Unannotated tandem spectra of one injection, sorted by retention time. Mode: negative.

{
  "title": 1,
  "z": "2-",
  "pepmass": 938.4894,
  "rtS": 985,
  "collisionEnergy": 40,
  "mz_array": [938.4900, 789.5415, 281.2474, 272.1857, 259.4506, 187.3352],
  "intensity_array": [100, 24, 22, 19, 19, 21]
}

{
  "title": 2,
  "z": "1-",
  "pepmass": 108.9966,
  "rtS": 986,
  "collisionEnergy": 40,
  "mz_array": [108.9964, 98.9295, 94.9809, 90.9861, 76.9703, 60.9753],
  "intensity_array": [29, 3, 26, 7, 100, 6]
}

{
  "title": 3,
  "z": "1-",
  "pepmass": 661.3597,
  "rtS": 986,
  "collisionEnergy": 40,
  "mz_array": [521.3221, 222.5632, 168.3795, 163.1741, 161.6993, 90.7238, 62.3361],
  "intensity_array": [100, 86, 82, 83, 81, 84, 80]
}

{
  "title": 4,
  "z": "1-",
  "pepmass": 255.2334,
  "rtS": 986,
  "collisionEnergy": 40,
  "mz_array": [255.2337, 63.8081],
  "intensity_array": [100, 1]
}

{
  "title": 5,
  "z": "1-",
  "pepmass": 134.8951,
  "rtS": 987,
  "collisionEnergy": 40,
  "mz_array": [134.8950, 120.9774, 102.8789, 99.9259],
  "intensity_array": [100, 3, 1, 5]
}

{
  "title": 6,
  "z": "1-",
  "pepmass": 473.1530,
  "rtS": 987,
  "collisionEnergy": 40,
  "mz_array": [473.1520, 455.1401, 423.1145, 302.3055, 270.9229, 266.2210, 228.9298, 204.8498, 87.1225],
  "intensity_array": [100, 12, 12, 26, 8, 7, 23, 8, 7]
}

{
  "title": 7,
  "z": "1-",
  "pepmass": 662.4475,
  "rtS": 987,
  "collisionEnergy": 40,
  "mz_array": [662.4479, 619.1914, 408.2225, 302.3070, 183.1421, 115.9210, 104.9962, 83.9817],
  "intensity_array": [27, 20, 29, 57, 17, 100, 17, 17]
}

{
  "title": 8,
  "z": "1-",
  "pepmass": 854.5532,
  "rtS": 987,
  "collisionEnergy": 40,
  "mz_array": [718.9333, 659.6913, 255.2347, 181.1884, 171.9048, 132.8348, 68.9877],
  "intensity_array": [67, 85, 100, 58, 69, 66, 58]
}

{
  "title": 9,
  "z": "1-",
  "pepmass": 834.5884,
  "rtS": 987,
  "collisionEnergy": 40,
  "mz_array": [760.5533, 756.3896, 747.4908, 699.5030, 445.2735, 437.2705, 419.2589, 297.2440, 288.0380, 283.2646, 281.2498, 279.2346, 255.2338, 229.0571, 152.9964, 125.0012, 115.9214, 111.1455, 106.0822, 96.9695, 78.9592, 76.9015, 59.0140],
  "intensity_array": [44, 5, 14, 22, 8, 8, 32, 38, 4, 44, 69, 9, 100, 5, 40, 21, 5, 4, 4, 7, 76, 5, 21]
}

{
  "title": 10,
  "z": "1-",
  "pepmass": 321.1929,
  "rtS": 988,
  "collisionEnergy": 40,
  "mz_array": [321.1923, 310.9385, 305.1639, 303.1814, 302.2932, 287.1511, 281.1472, 186.1595, 150.9899, 134.9945, 94.9811, 76.9703, 73.0738],
  "intensity_array": [100, 6, 7, 38, 22, 6, 5, 5, 11, 6, 6, 46, 5]
}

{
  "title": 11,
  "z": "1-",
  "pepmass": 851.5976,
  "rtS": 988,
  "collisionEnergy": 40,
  "mz_array": [851.5897, 766.4565, 607.3710, 591.3375, 583.8687, 566.3016, 523.2402, 437.1641, 415.2429, 412.0376, 363.1484, 83.9991],
  "intensity_array": [53, 11, 100, 25, 10, 11, 9, 13, 10, 9, 27, 9]
}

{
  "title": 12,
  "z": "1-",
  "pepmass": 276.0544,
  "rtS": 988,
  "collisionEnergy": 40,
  "mz_array": [276.0526, 232.0488, 158.0954, 145.0297, 144.0327, 131.0136, 130.0175, 75.0150, 63.9466],
  "intensity_array": [49, 51, 22, 48, 40, 100, 74, 23, 21]
}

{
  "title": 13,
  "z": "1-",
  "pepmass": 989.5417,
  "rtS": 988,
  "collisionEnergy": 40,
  "mz_array": [935.4237, 745.3162, 727.2992, 501.0939, 379.6830, 302.2927],
  "intensity_array": [11, 31, 20, 100, 12, 43]
}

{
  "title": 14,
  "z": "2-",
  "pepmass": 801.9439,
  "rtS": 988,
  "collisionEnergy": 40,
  "mz_array": [728.5218, 324.2912, 297.2430, 281.2496, 255.2335, 212.6502, 152.9962, 137.9127],
  "intensity_array": [45, 32, 41, 85, 100, 29, 73, 28]
}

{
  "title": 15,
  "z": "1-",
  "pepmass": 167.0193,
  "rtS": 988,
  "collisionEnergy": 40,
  "mz_array": [153.0040, 147.0248, 83.0417],
  "intensity_array": [21, 100, 11]
}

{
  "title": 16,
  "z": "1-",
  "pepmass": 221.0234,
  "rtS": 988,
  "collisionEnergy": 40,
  "mz_array": [221.0237, 106.1149, 89.0024, 87.0067, 80.9711, 64.9322],
  "intensity_array": [100, 3, 11, 3, 3, 2]
}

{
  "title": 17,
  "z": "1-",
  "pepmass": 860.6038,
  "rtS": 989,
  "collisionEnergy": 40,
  "mz_array": [734.1578, 725.5112, 302.2961, 281.2498, 226.8550, 160.8459, 125.0005, 78.9591],
  "intensity_array": [12, 16, 44, 100, 10, 11, 15, 40]
}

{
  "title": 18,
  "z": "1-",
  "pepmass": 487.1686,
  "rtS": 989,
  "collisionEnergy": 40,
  "mz_array": [487.1679, 469.1501, 455.1412, 302.2889, 284.9405, 242.9464, 210.0822, 149.1378, 145.8597],
  "intensity_array": [100, 14, 16, 17, 12, 18, 11, 10, 9]
}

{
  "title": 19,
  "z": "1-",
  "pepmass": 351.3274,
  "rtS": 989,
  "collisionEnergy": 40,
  "mz_array": [351.3283, 324.8111, 125.8534, 105.6736, 81.7206],
  "intensity_array": [100, 5, 5, 5, 5]
}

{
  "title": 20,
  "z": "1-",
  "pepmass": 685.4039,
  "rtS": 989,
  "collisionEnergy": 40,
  "mz_array": [625.3809, 546.8307, 441.1256, 423.1156, 381.1596, 365.1291, 363.1500, 285.7166, 270.9252, 262.0929, 137.9519, 94.0583],
  "intensity_array": [57, 6, 11, 14, 100, 10, 37, 5, 8, 7, 5, 5]
}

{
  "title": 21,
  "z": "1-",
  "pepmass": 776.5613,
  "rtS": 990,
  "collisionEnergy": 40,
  "mz_array": [776.5547, 430.9171, 331.2651, 327.2333, 313.8712, 302.2974, 283.2456, 166.0812, 78.9592],
  "intensity_array": [63, 20, 100, 63, 21, 30, 24, 18, 34]
}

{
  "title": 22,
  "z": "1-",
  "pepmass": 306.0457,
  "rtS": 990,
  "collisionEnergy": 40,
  "mz_array": [302.3096, 302.2722, 288.0355, 259.1809, 247.3130, 175.0210, 174.0242, 100.0294, 96.9855, 60.9345],
  "intensity_array": [65, 69, 100, 31, 31, 66, 97, 34, 28, 33]
}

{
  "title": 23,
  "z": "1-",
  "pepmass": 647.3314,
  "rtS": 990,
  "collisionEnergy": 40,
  "mz_array": [647.3238, 391.2172, 387.8006, 302.3064, 255.2335, 151.1615],
  "intensity_array": [100, 25, 26, 79, 54, 23]
}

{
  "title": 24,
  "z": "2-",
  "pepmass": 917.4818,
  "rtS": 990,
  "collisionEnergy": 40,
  "mz_array": [1545.8794, 1544.8566, 917.4825, 495.3167, 290.0894, 283.2689, 172.9669, 142.0512, 138.3212, 130.9444],
  "intensity_array": [15, 9, 100, 7, 28, 9, 9, 8, 7, 18]
}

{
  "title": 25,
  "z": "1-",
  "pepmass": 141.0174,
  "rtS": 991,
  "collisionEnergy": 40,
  "mz_array": [114.1816, 95.4222, 59.0139, 51.9427, 51.3376],
  "intensity_array": [16, 16, 100, 13, 13]
}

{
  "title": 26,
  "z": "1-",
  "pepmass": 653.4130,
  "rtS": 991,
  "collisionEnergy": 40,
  "mz_array": [653.4076, 472.3946, 409.1913, 136.8949, 51.0261],
  "intensity_array": [58, 23, 100, 20, 24]
}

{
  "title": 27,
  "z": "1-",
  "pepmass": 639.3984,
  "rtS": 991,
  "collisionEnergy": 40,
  "mz_array": [639.3983, 623.3558, 395.2350, 395.1754, 379.1451, 363.1494, 302.3088, 302.2724, 256.0874, 224.9718, 208.9764, 207.9698],
  "intensity_array": [26, 3, 4, 100, 6, 32, 5, 5, 2, 4, 2, 3]
}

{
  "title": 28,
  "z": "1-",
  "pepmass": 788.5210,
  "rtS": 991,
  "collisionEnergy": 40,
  "mz_array": [788.5244, 701.5107, 677.4916, 554.5344, 419.2594, 327.2330, 290.1375, 283.2648, 281.2494, 187.0874, 152.9963, 117.9581, 78.9593, 74.1075, 59.0189],
  "intensity_array": [58, 41, 30, 28, 33, 96, 26, 97, 100, 29, 47, 24, 99, 24, 23]
}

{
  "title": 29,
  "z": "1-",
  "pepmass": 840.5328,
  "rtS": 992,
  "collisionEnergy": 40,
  "mz_array": [790.5337, 766.5299, 690.0569, 327.2338, 302.3078, 255.2332, 78.9592],
  "intensity_array": [62, 32, 28, 64, 67, 100, 41]
}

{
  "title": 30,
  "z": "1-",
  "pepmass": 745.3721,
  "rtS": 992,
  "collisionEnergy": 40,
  "mz_array": [723.8072, 685.3467, 501.0925, 441.1266, 344.0206, 327.2314, 283.2442, 282.2535, 281.2483, 256.2378, 255.2338, 253.2171, 227.9183, 175.1434, 78.9592],
  "intensity_array": [12, 39, 29, 20, 10, 29, 17, 27, 87, 23, 100, 11, 10, 10, 30]
}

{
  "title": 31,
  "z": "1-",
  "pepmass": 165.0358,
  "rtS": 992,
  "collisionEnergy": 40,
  "mz_array": [149.0100, 145.0301, 118.9243, 73.9209],
  "intensity_array": [100, 52, 11, 6]
}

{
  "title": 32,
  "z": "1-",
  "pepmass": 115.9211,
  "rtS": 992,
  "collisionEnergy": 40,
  "mz_array": [115.9210, 100.9263, 99.9261],
  "intensity_array": [100, 1, 39]
}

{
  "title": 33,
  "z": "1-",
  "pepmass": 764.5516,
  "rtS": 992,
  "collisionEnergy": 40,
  "mz_array": [690.5070, 641.6870, 409.0771, 367.7823, 303.2336, 281.2488, 275.8829, 274.8811, 255.2341, 227.2019, 97.9807, 78.9594, 59.0141],
  "intensity_array": [59, 7, 7, 7, 28, 16, 10, 17, 100, 92, 6, 25, 34]
}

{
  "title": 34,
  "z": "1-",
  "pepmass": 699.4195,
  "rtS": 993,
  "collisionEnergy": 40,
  "mz_array": [639.3989, 455.1389, 435.2495, 423.1136, 417.2442, 395.1756, 334.7070, 284.9379, 281.2492, 255.2339, 184.0490, 96.9630, 78.9592, 57.9898],
  "intensity_array": [16, 12, 10, 12, 14, 17, 7, 9, 100, 37, 7, 6, 27, 6]
}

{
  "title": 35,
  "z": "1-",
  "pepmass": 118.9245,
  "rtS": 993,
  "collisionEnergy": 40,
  "mz_array": [118.9246, 114.4600, 101.9242, 96.1814, 73.0637, 61.2044],
  "intensity_array": [100, 2, 5, 2, 2, 2]
}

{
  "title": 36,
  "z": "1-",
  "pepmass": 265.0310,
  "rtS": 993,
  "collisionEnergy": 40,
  "mz_array": [265.0308, 221.0243, 219.1007, 203.9634, 133.0097, 131.0152, 112.0726, 96.9603],
  "intensity_array": [24, 27, 11, 10, 100, 20, 9, 22]
}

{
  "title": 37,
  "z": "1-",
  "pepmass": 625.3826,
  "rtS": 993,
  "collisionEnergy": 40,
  "mz_array": [625.3825, 609.3507, 381.2184, 381.1599, 365.1291, 363.1497, 363.0991, 302.2933, 210.9561],
  "intensity_array": [21, 3, 2, 100, 8, 36, 2, 6, 5]
}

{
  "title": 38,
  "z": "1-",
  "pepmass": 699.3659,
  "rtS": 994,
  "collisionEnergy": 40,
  "mz_array": [699.3587, 639.3956, 455.1402, 417.2429, 395.1744, 363.1523, 281.2495, 255.2326, 202.9854, 152.9957, 95.0058, 78.9593],
  "intensity_array": [57, 22, 16, 12, 27, 12, 100, 42, 10, 18, 10, 39]
}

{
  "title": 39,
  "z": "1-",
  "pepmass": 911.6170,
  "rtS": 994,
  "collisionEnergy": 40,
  "mz_array": [607.3625, 363.2891, 324.7887, 302.2923, 281.1177, 175.8243, 134.1788, 129.9088],
  "intensity_array": [33, 19, 22, 100, 18, 15, 18, 16]
}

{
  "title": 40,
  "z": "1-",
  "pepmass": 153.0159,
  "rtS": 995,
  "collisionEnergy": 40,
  "mz_array": [153.0160, 134.0094, 133.0413, 133.0096, 78.9594],
  "intensity_array": [18, 4, 2, 100, 3]
}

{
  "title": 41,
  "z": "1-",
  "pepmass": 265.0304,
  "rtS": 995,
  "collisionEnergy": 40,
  "mz_array": [265.0299, 221.0248, 133.0095, 131.0139, 96.9604, 59.0140, 57.9037],
  "intensity_array": [31, 23, 100, 19, 16, 7, 7]
}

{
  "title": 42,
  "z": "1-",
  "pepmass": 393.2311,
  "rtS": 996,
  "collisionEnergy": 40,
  "mz_array": [393.2352, 379.2160, 361.2010, 303.1838, 302.2825, 149.0091, 83.9050],
  "intensity_array": [54, 98, 39, 36, 58, 100, 29]
}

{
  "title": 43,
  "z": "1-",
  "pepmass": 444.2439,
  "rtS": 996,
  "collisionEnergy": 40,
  "mz_array": [444.2448, 302.2986, 58.9270, 50.0106],
  "intensity_array": [100, 33, 13, 14]
}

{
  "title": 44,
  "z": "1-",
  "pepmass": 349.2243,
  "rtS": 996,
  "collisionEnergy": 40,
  "mz_array": [349.2246, 336.8209, 161.1808, 149.1330, 88.1185],
  "intensity_array": [100, 14, 11, 13, 11]
}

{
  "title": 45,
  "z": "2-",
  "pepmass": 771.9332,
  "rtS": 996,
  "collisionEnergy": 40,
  "mz_array": [1305.3108, 1200.8706, 1071.4788, 835.2850, 771.9350, 438.1428, 309.2438, 308.2986, 290.0909, 283.2643, 282.2528, 281.2493, 279.2328, 255.2326, 204.1010, 197.1186, 172.9594, 168.0425, 164.1956, 152.9964, 142.0518, 134.9192],
  "intensity_array": [12, 11, 9, 28, 19, 25, 22, 11, 9, 13, 40, 100, 11, 36, 8, 9, 10, 10, 9, 30, 13, 8]
}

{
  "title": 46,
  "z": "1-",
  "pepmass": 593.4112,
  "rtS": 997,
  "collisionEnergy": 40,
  "mz_array": [389.7512, 136.9747, 65.0403, 64.5738, 58.8487],
  "intensity_array": [100, 81, 96, 100, 91]
}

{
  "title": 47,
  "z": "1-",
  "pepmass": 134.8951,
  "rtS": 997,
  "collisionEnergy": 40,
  "mz_array": [134.8950, 122.0010, 120.9782, 99.9259, 73.0767],
  "intensity_array": [100, 2, 2, 5, 2]
}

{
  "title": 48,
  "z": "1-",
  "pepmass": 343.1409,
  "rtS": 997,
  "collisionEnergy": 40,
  "mz_array": [343.1405, 302.2852, 214.8167, 210.9328, 177.9036, 160.9030, 141.8831, 121.1266, 115.9203, 99.9264],
  "intensity_array": [100, 81, 22, 20, 34, 23, 24, 22, 24, 34]
}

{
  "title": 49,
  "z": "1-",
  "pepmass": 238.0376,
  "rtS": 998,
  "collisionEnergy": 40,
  "mz_array": [97.1241, 76.9813, 60.0174, 59.0139],
  "intensity_array": [16, 14, 21, 100]
}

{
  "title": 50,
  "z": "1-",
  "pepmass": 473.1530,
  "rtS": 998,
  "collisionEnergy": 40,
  "mz_array": [473.1512, 423.1147, 302.2927, 228.9306, 217.9087, 67.9163],
  "intensity_array": [100, 25, 16, 12, 12, 11]
}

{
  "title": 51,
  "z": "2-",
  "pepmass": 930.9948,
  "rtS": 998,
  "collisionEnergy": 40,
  "mz_array": [930.9937, 862.9307, 783.3969, 445.9229, 302.2826, 290.0900],
  "intensity_array": [100, 32, 32, 32, 37, 45]
}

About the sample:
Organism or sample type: Mus musculus
Instrument: Thermo Q Exactive HF hybrid Orbitrap
Study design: Metabolomics of the anterior cingulate cortex of two autism mouse models (Shank3b knockout and FMR1 knockout) compared with their wild-type controls. The design has four mice per genotype plus pooled QC runs.
Material: anterior cingulate cortex
Strain: FVB129 (wild-type control for FMR1)
Genotype: wild type
Sample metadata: chromatography: Reversed phase; Thermo Hypersil GOLD aQ (100 x 2.1mm,1.9um); sample source: Anterior Cingulate Cortex
Project: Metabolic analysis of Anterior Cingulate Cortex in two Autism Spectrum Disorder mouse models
